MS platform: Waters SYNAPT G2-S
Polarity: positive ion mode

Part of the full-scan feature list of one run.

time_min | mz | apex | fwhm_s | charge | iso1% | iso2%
8.08 | 169.095 | 4.4e2 | 3 | - | - | -
8.08 | 337.132 | 4.4e2 | 5 | - | - | -
8.09 | 124.023 | 4.8e2 | 2 | - | - | -
8.09 | 258.277 | 4.6e2 | 1 | - | - | -
8.09 | 359.120 | 7.5e2 | 2 | - | - | -
8.10 | 835.230 | 5.0e2 | 5 | - | - | -
8.10 | 241.269 | 4.2e2 | 6 | - | - | -
8.13 | 981.248 | 5.3e2 | 5 | - | - | -
8.14 | 180.100 | 4.4e2 | 10 | - | - | -
8.14 | 1054.280 | 7.5e2 | 3 | - | - | -
8.14 | 170.975 | 4.1e2 | 6 | - | - | -
8.17 | 111.091 | 4.9e2 | 3 | - | - | -
8.19 | 280.114 | 4.0e2 | 9 | - | - | -
8.19 | 1055.283 | 6.8e2 | 11 | - | - | -
8.19 | 907.254 | 5.9e2 | 3 | - | - | -
8.19 | 156.960 | 4.4e2 | 8 | - | - | -
8.20 | 1130.300 | 6.5e2 | 2 | - | - | -
8.20 | 1128.292 | 4.7e2 | 5 | - | - | -
8.21 | 391.146 | 5.1e2 | 3 | - | - | -
8.21 | 981.274 | 5.4e2 | 2 | - | - | -
8.21 | 378.161 | 4.2e2 | 2 | - | - | -
8.21 | 346.305 | 5.9e2 | 1 | - | - | -
8.21 | 1058.279 | 4.1e2 | 4 | - | - | -
8.22 | 199.105 | 8.2e2 | 21 | - | - | -
8.22 | 275.095 | 5.0e2 | 2 | - | - | -
8.22 | 559.234 | 4.1e2 | 8 | - | - | -
8.22 | 1128.298 | 4.1e2 | 8 | - | - | -
8.22 | 294.901 | 4.2e2 | 2 | - | - | -
8.23 | 348.321 | 8.0e2 | 36 | - | - | -
8.23 | 910.243 | 4.5e2 | 5 | - | - | -
8.23 | 139.049 | 6.7e2 | 5 | - | - | -
8.23 | 610.175 | 4.2e2 | 14 | - | - | -
8.24 | 1055.270 | 4.4e2 | 6 | - | - | -
8.25 | 422.187 | 4.6e2 | 5 | - | - | -
8.25 | 272.091 | 5.0e2 | 6 | - | - | -
8.26 | 414.167 | 7.6e2 | 3 | - | - | -
8.26 | 1057.277 | 6.6e2 | 6 | - | - | -
8.26 | 320.112 | 4.8e2 | 10 | - | - | -
8.26 | 439.214 | 6.0e2 | 4 | - | - | -
8.26 | 304.081 | 4.5e2 | 19 | - | - | -
8.27 | 488.200 | 5.1e2 | 8 | - | - | -
8.27 | 466.216 | 3.9e2 | 3 | - | - | -
8.28 | 159.045 | 4.5e2 | 10 | - | - | -
8.28 | 603.271 | 4.2e2 | 2 | - | - | -
8.31 | 368.176 | 5.7e2 | 4 | - | - | -
8.31 | 252.119 | 4.6e2 | 20 | - | - | -
8.31 | 461.198 | 7.2e2 | 4 | - | - | -
8.31 | 983.259 | 7.2e2 | 8 | - | - | -
8.31 | 391.148 | 5.8e2 | 1 | - | - | -
8.32 | 395.187 | 5.3e2 | 9 | 1 | 38 | -
8.32 | 432.169 | 5.4e2 | 4 | 1 | 41 | -
8.33 | 280.114 | 7.3e2 | 10 | - | - | -
8.33 | 152.068 | 6.9e2 | 4 | - | - | -
8.33 | 326.372 | 6.8e2 | 12 | - | - | -
8.33 | 1128.289 | 4.3e2 | 2 | - | - | -
8.33 | 275.090 | 4.2e2 | 6 | - | - | -
8.33 | 435.173 | 6.2e2 | 6 | - | - | -
8.35 | 180.100 | 5.8e2 | 9 | - | - | -
8.35 | 493.221 | 4.2e2 | 5 | - | - | -
8.35 | 188.145 | 5.9e2 | 11 | - | - | -
8.36 | 355.236 | 5.3e2 | 11 | - | - | -
8.37 | 183.191 | 5.3e2 | 2 | - | - | -
8.37 | 457.215 | 4.7e2 | 3 | - | - | -
8.37 | 489.199 | 4.1e2 | 4 | - | - | -
8.37 | 324.147 | 7.8e2 | 10 | - | - | -
8.37 | 752.222 | 5.7e2 | 1 | - | - | -
8.37 | 415.147 | 7.9e2 | 19 | 1 | 33 | -
8.37 | 1055.273 | 5.5e2 | 5 | 1 | 75 | -
8.38 | 186.055 | 7.6e2 | 19 | - | - | -
8.38 | 152.069 | 6.6e2 | 6 | - | - | -
8.38 | 440.197 | 4.5e2 | 2 | - | - | -
8.38 | 319.127 | 7.5e2 | 8 | 1 | 30 | -
8.38 | 1130.296 | 5.4e2 | 7 | - | - | -
8.38 | 422.186 | 5.1e2 | 10 | - | - | -
8.38 | 230.245 | 4.9e2 | 5 | - | - | -
8.38 | 559.233 | 4.7e2 | 15 | - | - | -
8.38 | 312.151 | 4.0e2 | 6 | - | - | -
8.41 | 111.090 | 4.2e2 | 3 | - | - | -
8.41 | 200.089 | 4.1e2 | 7 | - | - | -
8.41 | 506.207 | 5.1e2 | 12 | - | - | -
8.41 | 532.234 | 5.0e2 | 6 | - | - | -
8.41 | 417.166 | 4.5e2 | 6 | - | - | -
8.41 | 361.136 | 4.3e2 | 4 | - | - | -
8.41 | 341.178 | 3.9e2 | 6 | - | - | -
8.42 | 183.081 | 4.6e2 | 8 | - | - | -
8.43 | 610.170 | 4.1e2 | 9 | - | - | -
8.43 | 364.136 | 4.4e2 | 12 | - | - | -
8.45 | 446.127 | 4.7e2 | 10 | - | - | -
8.45 | 1128.298 | 4.6e2 | 7 | - | - | -
8.47 | 169.131 | 4.9e2 | 16 | - | - | -
8.47 | 537.259 | 5.4e2 | 5 | - | - | -
8.48 | 351.149 | 7.3e2 | 4 | - | - | -
8.48 | 329.099 | 7.2e2 | 2 | - | - | -
8.48 | 324.150 | 6.7e2 | 3 | - | - | -
8.48 | 555.291 | 4.3e2 | 3 | - | - | -
8.48 | 277.115 | 4.3e2 | 6 | - | - | -
8.49 | 417.161 | 6.3e2 | 12 | - | - | -
8.50 | 444.174 | 4.0e2 | 9 | - | - | -
8.50 | 674.308 | 5.5e2 | 5 | - | - | -
8.50 | 386.186 | 4.9e2 | 3 | - | - | -
8.50 | 307.122 | 5.3e2 | 6 | - | - | -
8.50 | 1130.300 | 4.1e2 | 18 | - | - | -
8.51 | 432.172 | 7.3e2 | 28 | - | - | -
8.51 | 483.248 | 6.8e2 | 18 | - | - | -
8.51 | 473.127 | 5.3e2 | 11 | - | - | -
8.51 | 762.207 | 5.0e2 | 7 | - | - | -
8.51 | 270.141 | 4.6e2 | 9 | - | - | -
8.51 | 1058.276 | 4.0e2 | 4 | 1 | 59 | -
8.51 | 258.278 | 6.3e2 | 1 | - | - | -
8.51 | 1056.261 | 4.0e2 | 1 | - | - | -
8.52 | 521.204 | 6.6e2 | 11 | - | - | -
8.52 | 329.106 | 6.4e2 | 2 | - | - | -
8.52 | 625.318 | 6.2e2 | 11 | - | - | -
8.52 | 340.225 | 4.5e2 | 3 | - | - | -
8.52 | 285.331 | 4.3e2 | 2 | - | - | -
8.52 | 437.196 | 4.3e2 | 6 | - | - | -
8.52 | 487.503 | 7.3e2 | 1 | - | - | -
8.52 | 152.105 | 5.1e2 | 12 | - | - | -
8.52 | 378.160 | 4.2e2 | 9 | - | - | -
8.52 | 752.221 | 4.1e2 | 6 | - | - | -
8.52 | 324.145 | 8.3e2 | 4 | - | - | -
8.52 | 690.274 | 4.5e2 | 2 | - | - | -
8.52 | 599.276 | 4.5e2 | 2 | - | - | -
8.52 | 630.269 | 4.3e2 | 3 | - | - | -
8.54 | 280.092 | 5.2e2 | 4 | - | - | -
8.54 | 206.992 | 4.8e2 | 4 | - | - | -
8.54 | 450.168 | 4.7e2 | 11 | - | - | -
8.54 | 516.532 | 4.3e2 | 3 | - | - | -
8.55 | 517.163 | 7.2e2 | 17 | - | - | -
8.55 | 212.235 | 7.2e2 | 2 | - | - | -
8.55 | 565.227 | 5.9e2 | 5 | - | - | -
8.55 | 670.262 | 4.7e2 | 2 | - | - | -
8.55 | 297.139 | 4.6e2 | 7 | - | - | -
8.55 | 761.315 | 4.3e2 | 4 | - | - | -
8.56 | 674.299 | 4.7e2 | 4 | - | - | -
8.56 | 1008.329 | 4.3e2 | 4 | - | - | -
8.56 | 1048.294 | 5.9e2 | 4 | - | - | -
8.56 | 544.164 | 5.3e2 | 2 | - | - | -
8.56 | 550.239 | 5.0e2 | 12 | - | - | -
8.56 | 345.082 | 4.8e2 | 6 | - | - | -
8.56 | 516.233 | 4.3e2 | 4 | - | - | -
8.56 | 620.294 | 4.1e2 | 7 | - | - | -
8.56 | 686.199 | 4.1e2 | 2 | - | - | -
8.57 | 363.156 | 6.9e2 | 11 | - | - | -
8.57 | 663.276 | 5.8e2 | 3 | - | - | -
8.57 | 493.224 | 5.3e2 | 3 | - | - | -
8.57 | 568.384 | 4.0e2 | 7 | - | - | -
8.57 | 528.189 | 6.5e2 | 3 | - | - | -
8.57 | 439.211 | 5.1e2 | 18 | - | - | -
8.57 | 1007.301 | 4.8e2 | 2 | - | - | -
8.57 | 415.141 | 4.5e2 | 5 | - | - | -
8.57 | 431.156 | 4.4e2 | 16 | - | - | -
8.57 | 324.152 | 4.2e2 | 4 | - | - | -
8.57 | 360.116 | 4.1e2 | 3 | - | - | -
8.58 | 615.198 | 4.6e2 | 2 | - | - | -
8.58 | 432.176 | 4.6e2 | 3 | - | - | -
8.58 | 461.196 | 7.0e2 | 29 | - | - | -
8.58 | 405.157 | 4.2e2 | 2 | - | - | -
8.58 | 909.255 | 4.0e2 | 3 | - | - | -
8.58 | 983.258 | 7.0e2 | 15 | - | - | -
8.58 | 304.080 | 4.1e2 | 15 | - | - | -
8.59 | 351.152 | 6.1e2 | 8 | - | - | -
8.59 | 230.244 | 4.4e2 | 6 | - | - | -
8.59 | 320.109 | 4.4e2 | 3 | - | - | -
8.60 | 434.197 | 5.1e2 | 5 | - | - | -
8.66 | 517.166 | 6.7e2 | 7 | - | - | -
8.66 | 1008.310 | 4.8e2 | 5 | - | - | -
8.66 | 386.119 | 4.4e2 | 10 | - | - | -
8.68 | 685.198 | 6.8e2 | 5 | - | - | -
8.68 | 1071.270 | 4.7e2 | 7 | - | - | -
8.68 | 687.190 | 4.3e2 | 13 | - | - | -
8.68 | 292.120 | 4.3e2 | 7 | - | - | -
8.68 | 1042.266 | 8.0e2 | 5 | - | - | -
8.68 | 1049.281 | 7.1e2 | 8 | - | - | -
8.68 | 457.153 | 5.7e2 | 17 | - | - | -
8.68 | 836.222 | 5.6e2 | 13 | - | - | -
8.68 | 409.174 | 5.4e2 | 3 | - | - | -
8.68 | 603.269 | 5.0e2 | 8 | - | - | -
8.68 | 280.092 | 4.9e2 | 4 | - | - | -
8.68 | 434.193 | 7.5e2 | 15 | - | - | -
8.68 | 549.255 | 7.1e2 | 5 | - | - | -
8.68 | 390.162 | 5.6e2 | 20 | - | - | -
8.68 | 510.248 | 5.3e2 | 13 | - | - | -
8.68 | 588.201 | 4.9e2 | 8 | - | - | -
8.68 | 617.041 | 4.8e2 | 13 | - | - | -
8.68 | 761.310 | 4.3e2 | 9 | - | - | -
8.68 | 1092.236 | 4.1e2 | 6 | - | - | -
8.68 | 454.153 | 4.0e2 | 15 | - | - | -
8.69 | 835.231 | 8.2e2 | 4 | - | - | -
8.69 | 550.242 | 7.1e2 | 5 | - | - | -
8.69 | 745.337 | 6.4e2 | 12 | 1 | 46 | -
8.69 | 572.224 | 6.3e2 | 7 | - | - | -
8.69 | 1070.260 | 6.0e2 | 13 | - | - | -
8.69 | 691.325 | 5.2e2 | 4 | - | - | -
8.69 | 564.260 | 5.1e2 | 8 | 1 | 55 | -
8.69 | 1064.254 | 4.8e2 | 2 | - | - | -
8.69 | 507.995 | 4.7e2 | 10 | - | - | -
8.69 | 674.307 | 4.0e2 | 8 | - | - | -
8.70 | 493.222 | 7.1e2 | 10 | - | - | -
8.70 | 506.212 | 6.0e2 | 7 | - | - | -
8.70 | 1028.293 | 5.0e2 | 9 | - | - | -
8.70 | 718.337 | 4.9e2 | 7 | - | - | -
8.70 | 599.227 | 4.9e2 | 16 | 1 | 35 | -
8.70 | 620.290 | 6.3e2 | 12 | 1 | 40 | -
8.70 | 136.060 | 5.6e2 | 10 | - | - | -
8.70 | 470.129 | 4.6e2 | 17 | - | - | -
8.71 | 663.272 | 5.7e2 | 4 | - | - | -
8.73 | 521.203 | 6.0e2 | 15 | - | - | -
8.73 | 603.261 | 4.6e2 | 3 | - | - | -
8.74 | 506.207 | 5.0e2 | 21 | - | - | -
8.74 | 296.290 | 4.1e2 | 13 | - | - | -
8.74 | 365.102 | 7.5e2 | 1 | - | - | -
8.74 | 329.105 | 5.1e2 | 2 | - | - | -
8.74 | 643.260 | 4.6e2 | 15 | - | - | -
8.74 | 478.219 | 4.0e2 | 9 | - | - | -
8.75 | 480.210 | 4.4e2 | 16 | - | - | -
8.75 | 186.055 | 7.4e2 | 8 | - | - | -
8.75 | 1130.296 | 4.7e2 | 5 | - | - | -
8.75 | 1056.266 | 4.6e2 | 2 | - | - | -
8.78 | 487.502 | 6.0e2 | 5 | - | - | -
8.78 | 479.211 | 8.2e2 | 5 | - | - | -
8.78 | 325.207 | 6.2e2 | 5 | - | - | -
8.78 | 745.337 | 4.2e2 | 8 | - | - | -
8.81 | 483.249 | 6.2e2 | 19 | - | - | -
8.81 | 430.160 | 5.7e2 | 4 | - | - | -
8.81 | 162.110 | 4.9e2 | 6 | - | - | -
8.81 | 329.099 | 4.9e2 | 4 | - | - | -
8.81 | 488.193 | 5.7e2 | 4 | - | - | -
8.81 | 241.268 | 5.5e2 | 10 | - | - | -
8.81 | 435.172 | 4.6e2 | 25 | - | - | -
8.81 | 592.245 | 4.2e2 | 4 | - | - | -
8.81 | 195.118 | 6.9e2 | 22 | - | - | -
8.81 | 751.210 | 5.5e2 | 3 | - | - | -
8.81 | 910.245 | 4.3e2 | 4 | - | - | -
8.81 | 663.277 | 4.2e2 | 4 | - | - | -
8.82 | 400.137 | 5.8e2 | 4 | - | - | -
8.82 | 610.174 | 5.8e2 | 5 | - | - | -
8.82 | 599.283 | 5.4e2 | 6 | - | - | -
8.82 | 386.118 | 4.4e2 | 15 | - | - | -
8.82 | 329.104 | 6.6e2 | 2 | - | - | -
8.82 | 1055.282 | 7.3e2 | 16 | - | - | -
8.82 | 135.042 | 5.7e2 | 12 | - | - | -
8.82 | 324.141 | 5.2e2 | 9 | - | - | -
8.82 | 598.309 | 4.3e2 | 2 | - | - | -
8.83 | 577.250 | 4.8e2 | 2 | - | - | -
8.83 | 361.137 | 4.2e2 | 5 | - | - | -
8.84 | 906.232 | 7.0e2 | 2 | - | - | -
8.84 | 335.335 | 4.6e2 | 4 | - | - | -
8.85 | 461.201 | 5.8e2 | 4 | - | - | -
8.85 | 593.242 | 4.4e2 | 7 | - | - | -
8.85 | 240.230 | 5.7e2 | 4 | - | - | -
8.85 | 236.089 | 3.9e2 | 13 | - | - | -
8.85 | 768.111 | 7.2e2 | 7 | 1 | 24 | -
8.85 | 909.239 | 6.8e2 | 9 | 1 | 41 | -
8.85 | 1027.295 | 5.4e2 | 6 | 1 | 73 | -
8.85 | 1129.297 | 5.1e2 | 4 | - | - | -
8.85 | 581.282 | 5.0e2 | 4 | - | - | -
8.86 | 202.177 | 4.4e2 | 4 | - | - | -
8.88 | 1007.310 | 5.1e2 | 6 | - | - | -
8.89 | 242.281 | 6.8e2 | 12 | - | - | -
8.89 | 522.136 | 5.7e2 | 5 | - | - | -
8.90 | 768.104 | 7.9e2 | 3 | - | - | -
8.90 | 339.223 | 7.6e2 | 4 | - | - | -
8.90 | 1027.306 | 7.5e2 | 3 | - | - | -
8.90 | 603.266 | 4.7e2 | 5 | - | - | -
8.90 | 352.209 | 4.0e2 | 8 | - | - | -
8.90 | 1092.241 | 4.0e2 | 4 | - | - | -
8.91 | 152.069 | 7.1e2 | 5 | - | - | -
8.91 | 577.269 | 6.1e2 | 1 | - | - | -
8.91 | 281.046 | 4.0e2 | 5 | - | - | -
8.92 | 362.364 | 7.6e2 | 7 | - | - | -
8.92 | 493.221 | 7.2e2 | 5 | - | - | -
8.92 | 422.188 | 6.8e2 | 5 | 1 | 41 | -
8.92 | 510.251 | 4.4e2 | 6 | - | - | -
8.92 | 280.091 | 4.2e2 | 6 | - | - | -
8.92 | 432.177 | 5.7e2 | 2 | - | - | -
8.92 | 686.195 | 7.2e2 | 2 | - | - | -
8.92 | 532.231 | 6.7e2 | 7 | - | - | -
8.92 | 625.318 | 6.5e2 | 19 | - | - | -
8.92 | 577.247 | 4.2e2 | 7 | - | - | -
8.94 | 543.670 | 5.6e2 | 2 | - | - | -
8.94 | 270.141 | 4.3e2 | 10 | - | - | -
8.94 | 296.290 | 4.1e2 | 2 | - | - | -
8.94 | 183.191 | 4.0e2 | 4 | - | - | -
8.94 | 446.132 | 7.9e2 | 3 | - | - | -
8.94 | 240.228 | 6.5e2 | 11 | - | - | -
8.95 | 537.259 | 5.2e2 | 10 | - | - | -
8.95 | 528.254 | 4.1e2 | 3 | - | - | -
8.95 | 324.147 | 5.6e2 | 9 | - | - | -
8.95 | 572.226 | 4.8e2 | 22 | - | - | -
8.95 | 326.203 | 4.3e2 | 6 | - | - | -
8.98 | 610.174 | 7.1e2 | 6 | 1 | 46 | 42
8.98 | 909.248 | 6.1e2 | 7 | - | - | -
8.98 | 685.202 | 5.2e2 | 5 | - | - | -
8.98 | 550.241 | 5.0e2 | 2 | - | - | -
8.98 | 485.198 | 4.6e2 | 4 | - | - | -
8.98 | 598.310 | 4.2e2 | 18 | - | - | -
8.98 | 368.177 | 4.1e2 | 6 | - | - | -
8.98 | 388.388 | 4.1e2 | 14 | - | - | -
8.98 | 457.222 | 4.7e2 | 10 | - | - | -
8.98 | 510.247 | 4.2e2 | 10 | - | - | -
8.98 | 984.261 | 4.2e2 | 5 | - | - | -
8.99 | 381.073 | 6.4e2 | 5 | - | - | -
8.99 | 307.124 | 7.0e2 | 18 | - | - | -
8.99 | 395.183 | 4.8e2 | 2 | - | - | -
9.00 | 506.210 | 6.0e2 | 2 | - | - | -
9.00 | 156.960 | 4.8e2 | 2 | - | - | -
9.00 | 346.309 | 4.5e2 | 2 | - | - | -
9.00 | 405.159 | 4.3e2 | 2 | - | - | -
9.00 | 471.172 | 4.0e2 | 2 | - | - | -
9.01 | 532.234 | 6.1e2 | 8 | - | - | -
9.01 | 297.141 | 4.3e2 | 2 | - | - | -
9.01 | 983.261 | 7.4e2 | 13 | - | - | -
9.01 | 762.203 | 5.6e2 | 2 | - | - | -
9.01 | 685.183 | 5.2e2 | 6 | - | - | -
9.01 | 230.244 | 4.7e2 | 15 | - | - | -
9.02 | 461.199 | 7.8e2 | 4 | - | - | -
9.03 | 199.105 | 7.4e2 | 13 | - | - | -
9.03 | 378.159 | 4.5e2 | 3 | - | - | -
9.03 | 236.088 | 4.4e2 | 5 | - | - | -
9.04 | 1018.299 | 7.2e2 | 12 | - | - | -
9.04 | 528.256 | 5.2e2 | 1 | - | - | -
9.04 | 272.090 | 4.4e2 | 21 | - | - | -
9.04 | 559.233 | 4.4e2 | 15 | - | - | -
9.04 | 1057.278 | 5.4e2 | 14 | - | - | -
9.04 | 1006.331 | 5.2e2 | 3 | - | - | -
9.04 | 435.172 | 5.1e2 | 14 | - | - | -
9.05 | 1129.290 | 4.7e2 | 1 | 1 | 64 | -
9.05 | 1006.315 | 4.6e2 | 3 | - | - | -
9.06 | 324.143 | 6.8e2 | 6 | - | - | -
9.06 | 541.361 | 6.2e2 | 7 | - | - | -
9.06 | 980.252 | 5.5e2 | 2 | - | - | -
9.07 | 909.243 | 7.7e2 | 7 | 1 | 68 | -
9.08 | 461.197 | 6.1e2 | 8 | - | - | -
9.08 | 319.132 | 4.2e2 | 3 | - | - | -
9.08 | 311.191 | 4.1e2 | 6 | - | - | -
9.08 | 281.045 | 4.1e2 | 2 | - | - | -
9.08 | 361.136 | 4.0e2 | 3 | - | - | -
9.08 | 1054.276 | 6.9e2 | 8 | 1 | 105 | -
9.08 | 391.148 | 5.4e2 | 11 | - | - | -
9.08 | 981.247 | 5.0e2 | 5 | - | - | -
9.08 | 183.081 | 4.0e2 | 3 | - | - | -
9.09 | 341.237 | 7.1e2 | 3 | - | - | -
9.09 | 324.152 | 6.2e2 | 5 | - | - | -
9.09 | 351.150 | 7.8e2 | 5 | - | - | -
9.09 | 1005.331 | 6.5e2 | 5 | - | - | -
9.13 | 983.249 | 5.5e2 | 7 | - | - | -
9.16 | 686.183 | 5.6e2 | 4 | - | - | -
9.16 | 440.197 | 4.9e2 | 7 | - | - | -
9.16 | 576.268 | 4.3e2 | 2 | - | - | -
9.16 | 1056.265 | 4.2e2 | 5 | - | - | -
9.17 | 506.203 | 5.5e2 | 1 | - | - | -
9.17 | 397.139 | 5.2e2 | 2 | - | - | -
9.17 | 268.296 | 5.9e2 | 6 | - | - | -
9.17 | 1131.291 | 4.0e2 | 2 | - | - | -
9.18 | 378.160 | 4.5e2 | 10 | - | - | -
9.18 | 349.324 | 4.3e2 | 6 | - | - | -
9.18 | 550.242 | 4.0e2 | 10 | - | - | -
9.18 | 909.232 | 6.7e2 | 6 | - | - | -
9.19 | 297.176 | 5.6e2 | 6 | - | - | -
9.19 | 696.361 | 4.1e2 | 3 | - | - | -
9.20 | 356.108 | 5.4e2 | 1 | - | - | -
9.20 | 1018.303 | 4.0e2 | 3 | - | - | -
9.20 | 559.236 | 4.9e2 | 1 | - | - | -
9.21 | 240.228 | 6.4e2 | 5 | - | - | -
9.21 | 687.190 | 4.1e2 | 26 | - | - | -
9.21 | 1056.280 | 6.0e2 | 8 | - | - | -
9.21 | 352.209 | 5.0e2 | 4 | - | - | -
9.21 | 762.205 | 4.3e2 | 3 | - | - | -
9.21 | 242.281 | 8.2e2 | 3 | - | - | -
9.21 | 494.320 | 4.7e2 | 5 | - | - | -
9.21 | 534.267 | 4.0e2 | 11 | - | - | -
9.22 | 435.174 | 4.5e2 | 4 | - | - | -
9.22 | 466.226 | 4.2e2 | 5 | - | - | -
9.22 | 152.105 | 4.0e2 | 4 | - | - | -
9.22 | 506.208 | 5.4e2 | 1 | - | - | -
9.22 | 836.226 | 4.8e2 | 1 | - | - | -
9.22 | 258.275 | 5.6e2 | 13 | - | - | -
9.22 | 1002.308 | 3.9e2 | 2 | - | - | -
9.24 | 627.288 | 4.2e2 | 2 | - | - | -
9.24 | 752.224 | 5.9e2 | 2 | - | - | -
9.25 | 556.251 | 7.4e2 | 10 | - | - | -
9.25 | 347.181 | 5.8e2 | 2 | - | - | -
9.25 | 188.144 | 4.3e2 | 3 | - | - | -
9.25 | 280.092 | 5.6e2 | 6 | - | - | -
9.26 | 512.221 | 5.9e2 | 2 | - | - | -
9.26 | 494.318 | 4.8e2 | 2 | - | - | -
9.26 | 208.091 | 4.4e2 | 2 | - | - | -
9.27 | 344.147 | 8.2e2 | 3 | - | - | -
9.27 | 313.136 | 4.8e2 | 10 | - | - | -
9.27 | 145.096 | 4.1e2 | 2 | - | - | -
9.28 | 347.185 | 7.6e2 | 9 | - | - | -
9.28 | 342.144 | 4.3e2 | 3 | - | - | -
9.28 | 546.674 | 6.0e2 | 9 | - | - | -
9.28 | 761.213 | 6.0e2 | 3 | - | - | -
9.28 | 441.179 | 5.5e2 | 9 | - | - | -
9.28 | 329.100 | 4.9e2 | 1 | - | - | -
9.29 | 486.219 | 6.4e2 | 3 | - | - | -
9.29 | 984.262 | 4.1e2 | 7 | - | - | -
9.29 | 752.218 | 4.6e2 | 4 | - | - | -
